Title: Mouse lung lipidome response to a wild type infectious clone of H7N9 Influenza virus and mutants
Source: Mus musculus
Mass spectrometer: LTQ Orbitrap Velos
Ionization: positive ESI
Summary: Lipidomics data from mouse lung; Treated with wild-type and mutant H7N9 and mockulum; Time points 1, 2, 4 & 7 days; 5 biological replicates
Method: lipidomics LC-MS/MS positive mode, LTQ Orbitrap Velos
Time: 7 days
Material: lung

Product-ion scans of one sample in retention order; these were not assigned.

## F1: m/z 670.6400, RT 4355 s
BIG PEAKS	370.4094, 652.5767, 653.5530
MID-SIZE PEAKS	369.3400, 371.3877, 482.5440, 607.5613, 610.5282, 612.5552, 654.6335

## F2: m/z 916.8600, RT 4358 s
BIG PEAKS	617.6815, 899.9591
MID-SIZE PEAKS	563.6054, 589.6559, 591.6266, 603.6537, 615.6752, 619.6877, 643.6973, 898.9834

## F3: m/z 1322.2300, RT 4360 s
BIG PEAKS	676.3531, 842.1779, 1011.9628, 1083.6774, 1220.5481, 1287.7943, 1292.9165, 1304.4004, 1305.5542
MID-SIZE PEAKS	1262.0370

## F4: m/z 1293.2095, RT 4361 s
BIG PEAKS	1233.3511, 1275.4266
MID-SIZE PEAKS	1039.8601, 1041.6793, 1163.4034, 1176.2516, 1203.3164, 1247.3743, 1253.4766, 1274.4714

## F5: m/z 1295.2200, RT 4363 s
BIG PEAKS	673.8076, 1041.0653, 1042.9031, 1082.8015, 1233.3865, 1235.6196, 1277.5306
MID-SIZE PEAKS	783.5410, 1097.2047, 1232.6056

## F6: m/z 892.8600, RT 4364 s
BIG PEAKS	563.5802, 565.5867, 577.6072, 591.5789, 593.6010, 605.6826, 619.6041, 875.7872
MID-SIZE PEAKS	579.5432, 874.7217

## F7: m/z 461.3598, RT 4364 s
BIG PEAKS	99.1124, 141.1156, 155.1105, 289.1267, 303.1399, 307.1957, 321.3364
MID-SIZE PEAKS	149.0258, 443.3611
SMALL PEAKS	405.3667

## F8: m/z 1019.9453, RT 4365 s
BIG PEAKS	369.3405, 651.6215, 689.7067, 737.7958
MID-SIZE PEAKS	649.6918, 697.7714, 703.7233, 731.8129, 757.8468, 1002.1475

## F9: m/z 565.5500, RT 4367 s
BIG PEAKS	281.3013, 309.3010, 371.0744, 505.4615, 547.5143
MID-SIZE PEAKS	141.0276, 183.1720, 253.3163, 529.5447, 548.4667

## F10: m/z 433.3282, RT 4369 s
BIG PEAKS	127.0551, 141.0428, 275.0970, 289.0692, 293.1213
MID-SIZE PEAKS	85.0984, 148.9522, 307.1658, 320.9117, 322.9137

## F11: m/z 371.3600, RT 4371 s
BIG PEAKS	195.0347, 371.3565
MID-SIZE PEAKS	116.9674, 268.9482, 310.9951
SMALL PEAKS	118.9828, 147.1161, 159.0141, 329.0055, 353.0417

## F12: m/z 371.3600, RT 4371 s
BIG PEAKS	244.1858, 258.2841, 260.2266, 328.9887
MID-SIZE PEAKS	234.1865, 243.2073, 245.2517, 259.2044, 274.3130, 288.3424

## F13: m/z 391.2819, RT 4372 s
BIG PEAKS	113.0803, 148.9675, 279.1429
MID-SIZE PEAKS	166.9608, 261.0246, 373.3188
SMALL PEAKS	374.2350

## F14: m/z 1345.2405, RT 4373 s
BIG PEAKS	1328.2961
MID-SIZE PEAKS	1235.4797, 1258.3820, 1282.5591, 1285.7070, 1288.5658, 1291.7378, 1310.3141, 1327.0605, 1329.3157

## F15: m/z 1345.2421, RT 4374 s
BIG PEAKS	1326.5543, 1327.4844
MID-SIZE PEAKS	1180.3450, 1249.3394, 1260.4954, 1271.8403, 1285.2555, 1290.8385, 1309.6335, 1328.2682

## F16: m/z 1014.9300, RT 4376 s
BIG PEAKS	997.9440
MID-SIZE PEAKS	602.5807, 603.5715, 630.6558, 631.6234, 713.7950, 714.7424, 715.8275, 716.8470, 717.7609

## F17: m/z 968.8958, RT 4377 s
BIG PEAKS	951.0251, 952.0219
MID-SIZE PEAKS	600.7030, 623.6351, 685.8194, 686.7234, 711.7476, 908.9867, 923.3225, 937.0582

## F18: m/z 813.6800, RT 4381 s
BIG PEAKS	183.9799, 795.7908
MID-SIZE PEAKS	628.5829, 794.9070
SMALL PEAKS	627.5702, 753.9579, 755.8225, 796.8826

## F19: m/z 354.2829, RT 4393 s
BIG PEAKS	103.0712, 175.0825, 337.2252
MID-SIZE PEAKS	336.3955

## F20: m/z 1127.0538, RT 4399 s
BIG PEAKS	1108.4945, 1109.3207, 1110.1681
MID-SIZE PEAKS	285.3549, 381.3352, 749.8040, 781.7781, 1067.1525, 1091.1766, 1093.3422

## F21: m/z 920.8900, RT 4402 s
BIG PEAKS	575.6422, 902.9524, 903.8973
MID-SIZE PEAKS	599.5902, 619.7001, 621.3847, 623.8152, 647.5721, 668.4003, 862.5582

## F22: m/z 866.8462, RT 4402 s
BIG PEAKS	184.0721, 262.2514, 264.2671
MID-SIZE PEAKS	100.1118, 146.9815, 460.7228, 610.5888, 612.5992, 661.6096, 683.5855

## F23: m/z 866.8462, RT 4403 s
BIG PEAKS	579.6462, 593.7261, 610.7013, 612.8311, 807.7417, 848.8156, 849.8101
MID-SIZE PEAKS	565.6636, 806.9235, 808.7754

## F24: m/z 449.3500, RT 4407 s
BIG PEAKS	141.0612, 142.0867, 289.1364, 290.1902, 291.1616, 309.1950, 431.4005
MID-SIZE PEAKS	85.1050, 99.1003, 308.2379

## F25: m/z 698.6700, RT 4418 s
BIG PEAKS	680.6750
MID-SIZE PEAKS	295.0982, 311.1427, 369.2327, 510.5222, 552.1771, 617.5001, 638.5564, 640.5126, 681.6806

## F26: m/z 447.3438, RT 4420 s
BIG PEAKS	141.0768, 289.1145, 307.1976
MID-SIZE PEAKS	99.1039, 149.0134
SMALL PEAKS	431.1277

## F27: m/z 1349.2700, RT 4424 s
BIG PEAKS	1330.4032, 1331.4723
MID-SIZE PEAKS	1079.6979, 1235.4758, 1261.4111, 1288.2938, 1289.4952, 1303.5691, 1314.0052, 1332.5625

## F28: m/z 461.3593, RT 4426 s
BIG PEAKS	85.1012, 99.1275, 141.0476, 155.1007, 289.1476, 303.1133, 307.1887, 321.1852
MID-SIZE PEAKS	148.9651, 443.3725

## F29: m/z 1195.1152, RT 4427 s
BIG PEAKS	1178.1840
MID-SIZE PEAKS	353.3372, 681.8306, 687.7166, 953.7842, 1022.1249, 1096.1697, 1135.2670, 1176.2561, 1177.2482

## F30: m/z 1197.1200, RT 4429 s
BIG PEAKS	1179.1768, 1180.1860
MID-SIZE PEAKS	955.0850, 1136.4552, 1137.4224, 1178.2698
SMALL PEAKS	463.5345, 477.3544, 583.6393, 888.0382

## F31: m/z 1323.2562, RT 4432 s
BIG PEAKS	1263.4193, 1305.3779
MID-SIZE PEAKS	1068.6788, 1069.6173, 1132.6907, 1275.2163, 1287.3655, 1293.1614, 1294.0419, 1306.5337

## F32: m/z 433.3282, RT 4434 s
BIG PEAKS	85.1104, 127.0644, 141.0806, 275.1009, 289.0848, 293.1395, 307.1270, 320.9031
MID-SIZE PEAKS	148.9694, 322.9283

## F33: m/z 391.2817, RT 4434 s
BIG PEAKS	113.0988, 148.9960, 279.1421
MID-SIZE PEAKS	166.9993, 261.0226, 373.3250
SMALL PEAKS	233.1610, 374.2548

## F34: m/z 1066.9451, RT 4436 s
BIG PEAKS	1048.9978, 1050.0906
MID-SIZE PEAKS	717.8027, 719.8674, 745.6959, 765.8195, 966.0645, 1006.2976, 1032.1564, 1035.6312

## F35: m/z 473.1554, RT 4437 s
BIG PEAKS	195.0346, 237.0814
MID-SIZE PEAKS	103.0750, 116.9673, 361.1559, 417.2159
SMALL PEAKS	100.1117, 134.9777

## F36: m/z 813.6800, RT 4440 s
BIG PEAKS	184.0260, 795.8389
MID-SIZE PEAKS	628.6722, 794.8779
SMALL PEAKS	184.8215, 627.6470, 753.5573, 754.8304, 777.7164, 796.8259

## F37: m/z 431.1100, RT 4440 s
BIG PEAKS	98.9837, 208.9517
MID-SIZE PEAKS	210.9489, 320.9177, 343.0140, 361.0242
SMALL PEAKS	100.1114, 149.0438, 316.9226, 318.9210

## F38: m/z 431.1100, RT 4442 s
BIG PEAKS	237.0358, 318.9046, 320.9200
MID-SIZE PEAKS	208.9474, 342.9928, 371.2093, 412.4370, 413.3064, 414.2886
SMALL PEAKS	373.3390

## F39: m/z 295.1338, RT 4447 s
BIG PEAKS	237.1064, 277.2065
MID-SIZE PEAKS	123.1247, 149.1251, 207.0138, 235.1289, 259.2781, 267.1532, 276.2249, 278.2601

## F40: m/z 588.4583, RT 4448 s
BIG PEAKS	142.1413, 570.5650, 571.5048
MID-SIZE PEAKS	447.3403, 528.5411, 530.5733, 542.5315, 543.4702, 553.4197, 569.6287

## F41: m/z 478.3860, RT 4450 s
BIG PEAKS	433.3345
MID-SIZE PEAKS	460.4618, 461.3493
SMALL PEAKS	418.2590, 432.4267, 443.3412

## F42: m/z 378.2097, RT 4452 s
BIG PEAKS	360.2839, 361.2721
MID-SIZE PEAKS	97.0864, 99.1133, 100.1212, 115.1503, 122.9947, 318.1953, 333.2075, 359.3030

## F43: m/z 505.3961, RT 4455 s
BIG PEAKS	487.4345
MID-SIZE PEAKS	445.4093, 447.4394, 460.2911, 469.4274, 488.3352
SMALL PEAKS	281.0397, 463.2177, 486.5763, 497.0353

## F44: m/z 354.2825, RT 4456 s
BIG PEAKS	103.0671, 175.0817, 337.2195
MID-SIZE PEAKS	336.3849
SMALL PEAKS	335.3399

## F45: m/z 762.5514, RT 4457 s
BIG PEAKS	663.4823
MID-SIZE PEAKS	184.0143, 607.5128, 744.7249, 745.7841
SMALL PEAKS	577.6515, 664.4410, 727.7753, 743.9121

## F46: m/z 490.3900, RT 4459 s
BIG PEAKS	391.3638, 445.3932, 472.3576, 473.3499
MID-SIZE PEAKS	427.3253, 430.4070, 432.3483, 444.5393, 455.3559, 471.4608

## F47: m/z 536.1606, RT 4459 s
BIG PEAKS	149.0440, 281.0496, 299.0601, 415.0343
MID-SIZE PEAKS	100.1116, 167.0543, 221.0829, 341.0161, 344.9744, 359.0267

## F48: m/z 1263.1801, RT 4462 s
BIG PEAKS	1246.2576
MID-SIZE PEAKS	271.2527, 341.3689, 545.6233, 953.9447, 1036.1288, 1054.1498, 1164.1780, 1244.6061, 1245.3796

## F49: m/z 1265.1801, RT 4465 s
BIG PEAKS	1248.3081
MID-SIZE PEAKS	886.9635, 1092.2056, 1246.6443, 1247.4614
SMALL PEAKS	408.4163, 825.9492, 888.0092, 956.0760, 1205.3226

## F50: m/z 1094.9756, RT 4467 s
BIG PEAKS	773.7928, 1076.4336, 1077.1292, 1078.1543
MID-SIZE PEAKS	1034.4019, 1035.2103, 1037.0991, 1059.1185, 1063.3112, 1065.9259

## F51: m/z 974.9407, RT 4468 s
BIG PEAKS	653.7816, 789.3019, 956.8013, 957.9681
MID-SIZE PEAKS	629.9669, 728.8917, 911.8727, 921.1382, 940.1758, 958.7849

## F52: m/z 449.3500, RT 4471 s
BIG PEAKS	141.0147, 142.0566, 289.0957, 290.1463, 291.1402, 308.1320, 309.1467, 431.3808
MID-SIZE PEAKS	85.0963, 99.0641

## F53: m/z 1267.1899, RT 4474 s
BIG PEAKS	1249.4196, 1250.3936
MID-SIZE PEAKS	1025.2549, 1168.3223, 1180.1987, 1207.6953, 1222.3315, 1231.8906, 1237.2656, 1248.5242

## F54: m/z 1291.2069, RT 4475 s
BIG PEAKS	1273.4752
MID-SIZE PEAKS	798.3782, 899.0756, 1008.1243, 1174.3586, 1185.2709, 1231.2974, 1245.5243, 1255.6035, 1272.4114

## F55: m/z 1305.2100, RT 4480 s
BIG PEAKS	1286.6141, 1287.5165
MID-SIZE PEAKS	1159.8809, 1205.4736, 1231.4238, 1245.3188, 1246.5854, 1273.5160, 1277.5011, 1288.4871

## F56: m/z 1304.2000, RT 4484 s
BIG PEAKS	1286.4126
MID-SIZE PEAKS	363.3216, 1216.3359, 1242.4882, 1261.7987, 1269.3591, 1270.6779, 1287.5260
SMALL PEAKS	1052.7854, 1247.2607

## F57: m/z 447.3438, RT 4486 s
BIG PEAKS	141.0885, 289.1267
MID-SIZE PEAKS	85.1142, 149.0898, 307.2227
SMALL PEAKS	431.1712

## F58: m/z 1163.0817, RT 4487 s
BIG PEAKS	861.8566, 889.8650
SMALL PEAKS	917.9646, 1145.2238

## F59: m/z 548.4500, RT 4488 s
BIG PEAKS	449.4687, 530.5352, 531.4196
MID-SIZE PEAKS	305.1521, 418.3098, 448.3900, 488.3788, 490.4970, 513.5569, 529.5223

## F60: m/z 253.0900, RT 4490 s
BIG PEAKS	211.0464, 235.1759
MID-SIZE PEAKS	123.1353, 169.0177, 193.0179, 195.0870, 217.2216
SMALL PEAKS	151.0894, 179.0516, 197.1664

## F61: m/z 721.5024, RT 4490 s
BIG PEAKS	184.0722
MID-SIZE PEAKS	100.1116, 185.0759
SMALL PEAKS	128.1299, 194.9900, 248.2645, 267.7643, 364.4059, 390.0164, 542.4458

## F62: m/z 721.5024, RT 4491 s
BIG PEAKS	184.0578, 661.5685, 703.0095, 703.7211
MID-SIZE PEAKS	591.4562, 660.8060, 675.7655, 676.8634, 685.6580, 704.8059

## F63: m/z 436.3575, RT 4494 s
BIG PEAKS	100.1012, 391.2458
MID-SIZE PEAKS	418.3387, 419.2480
SMALL PEAKS	322.9394, 324.0486, 324.8940, 337.1823, 376.2733, 417.3889

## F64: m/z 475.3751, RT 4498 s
BIG PEAKS	419.2904, 457.3848
MID-SIZE PEAKS	141.1225, 237.1817, 289.1772, 303.2118, 307.2054, 317.1179, 363.2785, 458.3988

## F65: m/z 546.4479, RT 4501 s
BIG PEAKS	447.3479
MID-SIZE PEAKS	528.3732, 529.3997
SMALL PEAKS	289.1765, 486.3597, 488.4112, 511.3032, 512.3299

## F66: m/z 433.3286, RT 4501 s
BIG PEAKS	127.0677, 141.0707, 275.0671, 289.0865, 293.1472, 320.8901, 322.9173
MID-SIZE PEAKS	85.0799, 307.1633, 415.3571

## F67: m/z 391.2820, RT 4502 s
BIG PEAKS	113.0835, 148.9883, 279.1353
MID-SIZE PEAKS	166.9861, 261.0310, 373.3168
SMALL PEAKS	279.9196

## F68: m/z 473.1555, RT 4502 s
BIG PEAKS	116.9674, 195.0347
MID-SIZE PEAKS	103.0748, 134.9779, 237.0814, 361.1575
SMALL PEAKS	100.1121, 305.0928, 417.2172

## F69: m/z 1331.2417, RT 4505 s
BIG PEAKS	1316.3263
MID-SIZE PEAKS	550.5941, 1010.2156, 1315.4614
SMALL PEAKS	394.3799, 613.6420, 621.8192, 1273.5477, 1314.2728, 1317.1572

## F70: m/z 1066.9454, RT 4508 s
BIG PEAKS	793.6992, 1048.6213, 1049.2917, 1050.1764
MID-SIZE PEAKS	537.6047, 603.5796, 992.6199, 1007.1101, 1009.1881, 1030.9575

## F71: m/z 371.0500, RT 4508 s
BIG PEAKS	116.9674, 195.0348
MID-SIZE PEAKS	147.1160, 268.9482
SMALL PEAKS	95.0851, 109.1006, 135.1161, 148.1193, 161.1316, 310.9950

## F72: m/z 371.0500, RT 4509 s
BIG PEAKS	259.1443, 328.9753, 353.1241, 355.0543
MID-SIZE PEAKS	194.9452, 234.2729, 244.1622, 258.3008, 260.1863, 288.3385

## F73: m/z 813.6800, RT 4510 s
BIG PEAKS	184.0380, 795.8220
MID-SIZE PEAKS	628.6145, 753.6564, 794.9829
SMALL PEAKS	627.7965, 754.8237, 755.7961, 796.7775

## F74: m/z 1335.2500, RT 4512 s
BIG PEAKS	1317.4520, 1318.4460
MID-SIZE PEAKS	545.6483, 820.9330, 1236.5690, 1275.4817, 1276.4399, 1291.1699, 1299.3740, 1316.6866

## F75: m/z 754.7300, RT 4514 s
BIG PEAKS	695.5551, 736.7556, 737.7583
MID-SIZE PEAKS	364.3904, 481.5316, 495.5019, 509.4617, 571.5280, 696.6083, 719.0726

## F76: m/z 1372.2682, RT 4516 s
BIG PEAKS	1354.9321, 1355.5907
MID-SIZE PEAKS	321.2592, 882.7253, 1007.2257, 1120.8186, 1177.0786, 1233.4681, 1313.6029, 1331.5741

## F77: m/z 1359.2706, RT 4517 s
BIG PEAKS	1315.7379, 1342.3397, 1343.4087
MID-SIZE PEAKS	698.4094, 1214.2329, 1298.5647, 1303.6953, 1306.4911, 1314.6625, 1324.6897

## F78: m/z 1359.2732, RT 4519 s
BIG PEAKS	1233.2949, 1270.9309, 1280.3333, 1316.8311, 1341.5951
MID-SIZE PEAKS	1148.9987, 1256.4080, 1298.2556, 1299.6461, 1301.4835

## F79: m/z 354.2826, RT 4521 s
BIG PEAKS	103.0722, 175.0909
MID-SIZE PEAKS	336.3947, 337.2309
SMALL PEAKS	335.3569

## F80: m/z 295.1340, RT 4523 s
BIG PEAKS	237.1411, 277.1509
MID-SIZE PEAKS	123.0341, 179.1793, 206.9375, 235.0929, 249.1340, 253.1848, 259.2428, 278.0623

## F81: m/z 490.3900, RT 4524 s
BIG PEAKS	391.2234, 445.4363, 472.3979, 473.3120
MID-SIZE PEAKS	416.3806, 427.3049, 430.3239, 432.3607, 454.5287, 455.3410

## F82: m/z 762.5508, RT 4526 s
BIG PEAKS	100.1116, 184.0721
MID-SIZE PEAKS	495.2627, 551.3246, 607.3866
SMALL PEAKS	124.9991, 185.0760

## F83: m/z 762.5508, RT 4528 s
BIG PEAKS	663.4628
MID-SIZE PEAKS	184.0074, 607.4316, 744.7762
SMALL PEAKS	577.5231, 664.1361, 743.8522, 745.8474

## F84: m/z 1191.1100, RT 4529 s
BIG PEAKS	889.9631, 918.0106
SMALL PEAKS	890.7391, 1172.4496, 1173.3174, 1174.4572

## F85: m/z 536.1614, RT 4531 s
BIG PEAKS	149.0440, 281.0495, 299.0600, 415.0344
MID-SIZE PEAKS	100.1116, 167.0544, 221.0827, 344.9742, 359.0264, 417.8547

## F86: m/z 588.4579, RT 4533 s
BIG PEAKS	570.4196, 571.3979
MID-SIZE PEAKS	142.0846, 489.4395, 507.3398, 525.3812, 528.4900, 530.4777, 552.6234, 553.3263

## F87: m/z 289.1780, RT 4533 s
BIG PEAKS	106.0858, 172.9705, 174.9135, 228.2026
MID-SIZE PEAKS	107.0890, 116.9083, 144.9395, 227.1990, 229.0332, 271.1666

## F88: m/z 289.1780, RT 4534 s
BIG PEAKS	106.0607, 229.0283, 271.1357, 272.1404
MID-SIZE PEAKS	107.1056, 227.2308, 228.2161, 243.2126, 247.2855, 261.0987

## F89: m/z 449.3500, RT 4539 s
BIG PEAKS	141.0819, 142.1100, 289.0181, 290.1628, 291.1702, 308.2264, 309.2141, 431.4477
MID-SIZE PEAKS	99.1054, 143.1298

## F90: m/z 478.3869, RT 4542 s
BIG PEAKS	433.3695
MID-SIZE PEAKS	460.3909, 461.2859
SMALL PEAKS	418.4072, 420.4200

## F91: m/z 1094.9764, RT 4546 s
BIG PEAKS	1077.1587, 1078.0974
MID-SIZE PEAKS	537.5808, 603.5898, 793.8400, 821.8312, 927.9836, 1035.2255, 1037.1770, 1076.2703

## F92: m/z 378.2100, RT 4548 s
BIG PEAKS	360.2678, 361.2091
MID-SIZE PEAKS	97.0720, 99.1129, 100.1160, 248.1618, 318.2234, 333.1404, 343.1608, 359.2598

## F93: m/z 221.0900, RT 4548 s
BIG PEAKS	118.9832, 161.0298, 221.0866
MID-SIZE PEAKS	104.9676, 116.9676, 179.0403
SMALL PEAKS	90.9520, 102.9520, 132.9986, 136.9935

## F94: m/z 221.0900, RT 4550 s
BIG PEAKS	161.0595, 203.2243
MID-SIZE PEAKS	149.0728, 163.0968, 165.1768, 175.2008, 177.0906, 179.0933, 193.2117, 204.1676

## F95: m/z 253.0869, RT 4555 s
BIG PEAKS	211.0014, 235.1467
MID-SIZE PEAKS	168.9830, 193.0230, 195.0788, 197.1096, 207.2360, 217.1688
SMALL PEAKS	177.1050, 236.2092

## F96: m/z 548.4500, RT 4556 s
BIG PEAKS	449.4101, 530.4272, 531.4709
MID-SIZE PEAKS	305.0372, 418.3172, 448.3691, 488.4306, 490.4630, 503.3536, 529.5189

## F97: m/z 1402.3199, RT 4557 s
BIG PEAKS	1384.6721, 1385.5707
MID-SIZE PEAKS	895.0299, 1213.0630, 1296.6476, 1340.6061, 1342.4884, 1360.4783, 1366.3743, 1384.0168

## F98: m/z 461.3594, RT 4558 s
BIG PEAKS	149.0223
MID-SIZE PEAKS	100.1117, 387.1685
SMALL PEAKS	101.1149, 123.1161, 167.0314, 172.0377, 255.1219, 314.0453, 445.9319

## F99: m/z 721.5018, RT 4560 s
BIG PEAKS	184.0250, 661.5408, 703.6339
MID-SIZE PEAKS	547.4352, 647.6279, 663.4319, 685.8469, 687.1595, 702.5724, 704.7814

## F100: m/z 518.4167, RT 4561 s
BIG PEAKS	501.4967
MID-SIZE PEAKS	420.3772, 445.4426, 459.4446, 461.4329, 474.4305, 483.4358, 500.5598, 502.3649, 503.0554

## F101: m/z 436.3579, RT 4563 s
BIG PEAKS	100.0895, 391.2529
MID-SIZE PEAKS	418.3525, 419.2903
SMALL PEAKS	322.8816, 323.9810, 337.2532, 376.3921, 392.2214, 417.4472

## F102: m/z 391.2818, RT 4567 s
BIG PEAKS	113.0789, 148.9686, 279.1614
MID-SIZE PEAKS	166.9710, 261.0721, 373.2812
SMALL PEAKS	233.1572, 278.2145

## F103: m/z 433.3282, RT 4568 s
BIG PEAKS	127.0503, 141.0617, 275.1125, 289.0876, 320.8949, 322.9134
MID-SIZE PEAKS	99.0787, 293.1522, 307.1534, 415.4520

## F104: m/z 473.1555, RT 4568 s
BIG PEAKS	116.9674, 195.0347
MID-SIZE PEAKS	103.0751, 237.0819, 361.1551
SMALL PEAKS	100.1116, 134.9777, 305.0937, 417.2150

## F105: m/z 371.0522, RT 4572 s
BIG PEAKS	259.1290, 329.0201, 355.0843
MID-SIZE PEAKS	129.0077, 146.9955, 195.0175, 241.0343, 295.0350, 311.1587, 353.2267

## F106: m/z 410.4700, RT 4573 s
BIG PEAKS	410.4723
MID-SIZE PEAKS	392.2458, 393.2429
SMALL PEAKS	100.1311, 216.9645, 350.2970, 364.4448, 365.2972, 369.2175, 374.4309

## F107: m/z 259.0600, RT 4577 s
BIG PEAKS	199.0664, 213.1863, 241.1558
MID-SIZE PEAKS	157.1111, 163.1239, 185.1899, 201.0436, 217.1411, 242.1510, 243.0066

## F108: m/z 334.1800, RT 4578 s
BIG PEAKS	97.0638, 99.0439, 101.0594, 113.0591, 123.0800, 268.1608, 274.1774, 292.1870, 316.1872, 316.2275

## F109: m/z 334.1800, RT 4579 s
BIG PEAKS	109.0675, 113.0902, 168.9200, 171.0874, 316.2427, 317.1928
MID-SIZE PEAKS	97.0509, 274.2281, 289.1833, 299.1640

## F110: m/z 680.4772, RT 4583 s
BIG PEAKS	100.1115, 550.3125, 606.3748, 662.4338
MID-SIZE PEAKS	494.2507, 496.2635, 512.2581, 549.3098, 552.3339, 605.3752

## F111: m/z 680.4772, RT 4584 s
BIG PEAKS	662.4994
MID-SIZE PEAKS	568.4539, 581.4992, 608.5415, 622.5286, 623.6113, 624.4348, 663.4980
SMALL PEAKS	606.5112, 645.6991

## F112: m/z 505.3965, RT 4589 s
BIG PEAKS	487.4443, 488.4339
MID-SIZE PEAKS	253.3083, 411.4056, 445.3815, 447.5342, 459.3864, 460.4079, 469.5525, 470.3774

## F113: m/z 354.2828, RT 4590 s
BIG PEAKS	103.0423, 175.0449, 337.2365
MID-SIZE PEAKS	336.4093

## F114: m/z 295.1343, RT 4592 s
BIG PEAKS	237.0483, 277.1859
MID-SIZE PEAKS	123.0118, 149.1606, 207.0294, 235.1524, 249.2580, 253.1269, 259.1677, 278.1487

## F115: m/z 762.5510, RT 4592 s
BIG PEAKS	100.1117, 184.0722
MID-SIZE PEAKS	495.2631, 551.3248
SMALL PEAKS	124.9991, 185.0758, 439.2005, 607.3884

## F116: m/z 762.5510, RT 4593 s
BIG PEAKS	663.4652
MID-SIZE PEAKS	183.9819, 607.3647, 744.6431
SMALL PEAKS	577.6260, 664.5721, 743.7163, 745.7539

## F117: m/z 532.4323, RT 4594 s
BIG PEAKS	433.3079, 514.3770, 515.3818
MID-SIZE PEAKS	381.1962, 469.3733, 472.3642, 474.2291
SMALL PEAKS	415.2028, 486.1928, 504.6694

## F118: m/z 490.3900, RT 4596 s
BIG PEAKS	391.3076, 445.3444, 472.4265, 473.4135
MID-SIZE PEAKS	430.3155, 432.3138, 448.2530, 454.4435, 455.3689, 471.7097
